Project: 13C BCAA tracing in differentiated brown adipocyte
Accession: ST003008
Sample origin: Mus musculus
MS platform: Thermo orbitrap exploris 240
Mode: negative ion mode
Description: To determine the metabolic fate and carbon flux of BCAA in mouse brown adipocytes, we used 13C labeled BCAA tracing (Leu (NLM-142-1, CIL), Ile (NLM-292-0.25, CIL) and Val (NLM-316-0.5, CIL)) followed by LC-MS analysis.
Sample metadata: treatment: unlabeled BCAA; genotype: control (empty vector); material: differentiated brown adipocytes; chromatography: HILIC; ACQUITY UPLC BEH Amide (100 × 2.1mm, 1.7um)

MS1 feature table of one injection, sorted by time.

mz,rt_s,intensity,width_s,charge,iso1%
202.0726,310,8.7e5,8,-,-
218.0964,310,7.5e5,4,-,-
322.0773,310,7.2e5,9,-,-
202.0739,310,5.6e5,9,-,-
75.0088,310,5.2e5,11,-,-
318.0290,310,3.7e5,8,-,-
203.0856,310,2.6e5,8,-,-
544.1738,310,2.6e5,7,1,24
475.1701,310,2.6e5,7,-,-
218.0938,310,2.5e5,7,-,-
700.2895,310,2.2e5,5,-,-
406.1524,310,1.9e5,4,-,-
281.1089,310,1.9e5,7,-,-
218.1144,310,1.7e5,7,-,-
179.0381,310,1.6e5,4,-,-
535.1824,310,1.6e5,6,-,-
517.1548,310,1.6e5,6,-,-
385.0725,310,1.5e5,8,-,-
678.3083,310,1.3e5,3,-,-
538.1566,310,1.1e5,6,-,-
300.0279,310,9.7e4,7,-,-
495.1730,310,9.3e4,4,-,-
298.0298,310,9.3e4,7,-,-
379.0668,310,8.9e4,7,-,-
361.0393,310,8.9e4,7,-,-
201.0710,310,8.8e4,8,-,-
458.0957,310,8.7e4,9,-,-
225.0551,310,8.5e4,4,-,-
109.3044,310,8.1e4,4,-,-
281.1125,310,7.8e4,5,-,-
276.0621,311,5.8e5,8,1,13
428.1773,311,4.2e5,6,1,19
272.0625,311,3.5e5,8,-,-
202.0886,311,2.8e5,8,-,-
245.0433,311,1.7e5,12,-,-
292.0360,311,1.0e5,8,-,-
533.1286,311,8.2e4,5,-,-
146.9660,312,9.1e5,6,-,-
308.0560,312,2.2e5,11,-,-
282.0966,312,1.8e5,9,-,-
202.0627,312,9.4e4,9,-,-
641.0909,312,9.1e4,10,-,-
202.0921,312,8.6e4,7,-,-
319.0552,312,2.4e5,8,1,14
382.1094,312,2.2e5,9,-,-
332.0965,313,9.1e5,7,1,11
88.0404,313,7.1e5,6,-,-
119.0350,313,5.3e5,6,-,-
203.0743,313,5.1e5,7,-,-
444.2036,313,4.6e5,7,-,-
219.1008,313,4.0e5,8,-,-
203.0867,313,3.1e5,8,-,-
376.0923,313,2.7e5,7,-,-
363.1405,313,2.7e5,6,1,16
316.0807,313,2.4e5,9,-,-
304.0844,313,2.3e5,7,-,-
146.0822,313,2.2e5,4,-,-
244.0997,313,2.0e5,4,-,-
321.0810,313,2.0e5,9,-,-
372.1772,313,1.6e5,7,-,-
541.1992,313,1.6e5,7,-,-
364.1237,313,1.4e5,8,-,-
480.1662,313,1.3e5,7,-,-
257.0807,313,1.2e5,9,-,-
491.0145,313,9.5e4,11,-,-
382.0927,313,9.4e4,7,-,-
385.0836,313,8.9e4,8,-,-
409.1475,313,7.9e4,7,-,-
160.0615,314,7.7e5,4,-,-
123.9021,314,4.7e5,28,-,-
379.1721,314,2.9e5,8,-,-
179.0381,314,1.7e5,10,-,-
398.0833,314,1.1e5,9,-,-
305.0969,314,1.0e5,4,-,-
134.8649,314,9.1e4,4,-,-
131.0845,314,8.9e4,5,-,-
226.0835,314,8.0e4,6,-,-
222.1348,315,8.9e5,3,-,-
212.0906,315,4.8e5,4,-,-
186.0456,315,4.5e5,3,-,-
288.0768,315,3.4e5,5,-,-
228.0840,315,1.3e5,3,-,-
143.9915,316,1.2e5,10,-,-
370.0794,316,9.8e4,4,-,-
197.0430,317,5.3e5,19,1,7
182.0319,317,4.1e5,3,-,-
219.9776,317,1.5e5,11,-,-
115.0037,318,9.4e5,17,-,-
283.0785,318,6.5e5,6,1,9
256.0595,318,3.5e5,4,-,-
119.9470,318,3.1e5,7,-,-
96.9698,318,3.1e5,3,-,-
92.9280,318,2.5e5,3,-,-
170.0239,318,2.4e5,3,-,-
192.9586,318,1.8e5,6,-,-
134.8947,318,1.8e5,3,-,-
258.0561,318,1.7e5,4,-,-
170.8333,318,1.6e5,4,-,-
94.9251,318,1.5e5,4,-,-
208.9346,318,1.4e5,3,-,-
242.0784,318,1.3e5,7,-,-
121.9441,318,1.2e5,5,-,-
116.9725,318,1.1e5,8,-,-
98.9668,318,1.1e5,3,-,-
168.8362,318,9.6e4,4,-,-
172.0210,318,8.6e4,4,-,-
254.0358,318,7.9e4,3,-,-
124.9841,319,3.1e5,4,-,-
201.0257,319,2.7e5,39,-,-
279.0576,319,2.6e5,3,-,-
306.0766,319,2.5e5,4,-,-
184.0324,319,1.6e5,2,-,-
174.9925,319,1.6e5,19,-,-
252.0386,319,1.4e5,3,-,-
330.0300,319,9.9e4,5,-,-
307.1124,320,8.4e5,4,1,16
351.1016,320,5.5e5,4,1,16
354.0737,320,2.5e5,6,-,-
357.0483,320,1.8e5,6,1,10
238.0834,320,1.7e5,6,-,-
308.0480,320,1.3e5,9,-,-
185.0126,320,1.1e5,4,-,-
259.0938,320,8.9e4,10,-,-
436.0786,320,8.3e4,4,-,-
335.0670,321,5.8e5,8,1,10
373.0837,321,1.0e5,3,-,-
285.0941,322,1.2e5,4,-,-
335.1212,322,8.0e4,4,-,-
230.0469,323,4.8e5,3,1,7
233.0214,323,4.0e5,3,-,-
306.0332,323,2.6e5,4,-,-
144.0303,323,2.3e5,24,-,-
328.1075,323,1.4e5,3,-,-
388.0359,323,1.3e5,3,-,-
206.0023,323,9.8e4,3,-,-
319.0770,323,9.7e4,3,-,-
278.0007,323,8.1e4,15,-,-
246.0209,323,7.9e4,3,-,-
296.0989,323,1.8e5,5,-,-
182.0320,324,1.2e6,9,1,5
146.0459,324,2.6e5,5,-,-
139.0262,324,1.1e5,7,-,-
371.0513,324,1.0e5,7,-,-
355.0730,325,7.8e5,4,1,15
667.1908,325,6.5e5,3,1,37
369.0679,325,4.2e5,3,-,-
418.0689,325,2.7e5,4,1,18
227.0674,325,2.0e5,6,-,-
689.1731,325,1.7e5,3,-,-
371.0646,325,1.6e5,3,-,-
391.0498,325,1.6e5,4,1,15
324.0510,325,1.5e5,4,-,-
116.0354,325,1.3e5,7,-,-
89.0260,325,1.2e5,12,-,-
321.0514,325,9.7e4,6,-,-
247.0138,325,8.8e4,4,-,-
176.0564,325,8.5e4,6,-,-
203.0857,325,8.1e4,7,-,-
151.0613,326,1.2e6,8,-,-
130.0510,326,2.3e5,6,-,-
431.0595,326,2.3e5,4,1,20
437.0764,326,1.5e5,6,1,22
179.0381,326,1.4e5,4,-,-
371.0466,326,1.2e5,4,-,-
171.0275,326,9.8e4,9,-,-
513.0628,326,8.0e4,5,1,22
102.0197,327,2.6e5,7,-,-
137.0357,328,1.1e5,5,-,-
381.0090,328,8.4e4,7,-,-
235.9537,329,1.5e5,8,-,-
172.9579,329,1.3e5,62,-,-
88.0040,330,1.8e5,17,-,-
373.0836,331,8.6e5,3,1,18
414.0975,331,7.0e5,3,-,-
229.1346,331,6.8e5,3,1,14
449.0701,331,2.1e5,3,-,-
436.0795,331,2.1e5,3,-,-
194.9059,331,2.0e5,7,-,-
455.0869,331,1.9e5,3,-,-
389.0576,331,1.9e5,3,-,-
324.0509,331,1.4e5,3,-,-
134.8947,331,1.3e5,15,-,-
531.0735,331,1.2e5,3,-,-
273.1247,331,1.1e5,2,-,-
409.0604,331,1.1e5,3,-,-
308.1112,331,9.8e4,3,-,-
451.0273,331,8.5e4,4,-,-
124.0071,332,2.7e5,3,-,-
157.0254,332,1.4e5,5,-,-
302.0731,332,4.4e5,6,-,-
211.0014,332,3.2e5,6,1,6
299.0064,332,2.6e5,9,-,-
223.0201,332,1.5e5,8,-,-
498.0987,332,9.2e4,3,-,-
208.9850,333,6.6e5,3,-,-
143.0348,333,2.6e5,4,-,-
275.0541,333,1.9e5,5,-,-
363.9992,333,1.5e5,3,-,-
221.9844,333,1.2e5,3,-,-
476.1167,334,7.3e5,3,1,18
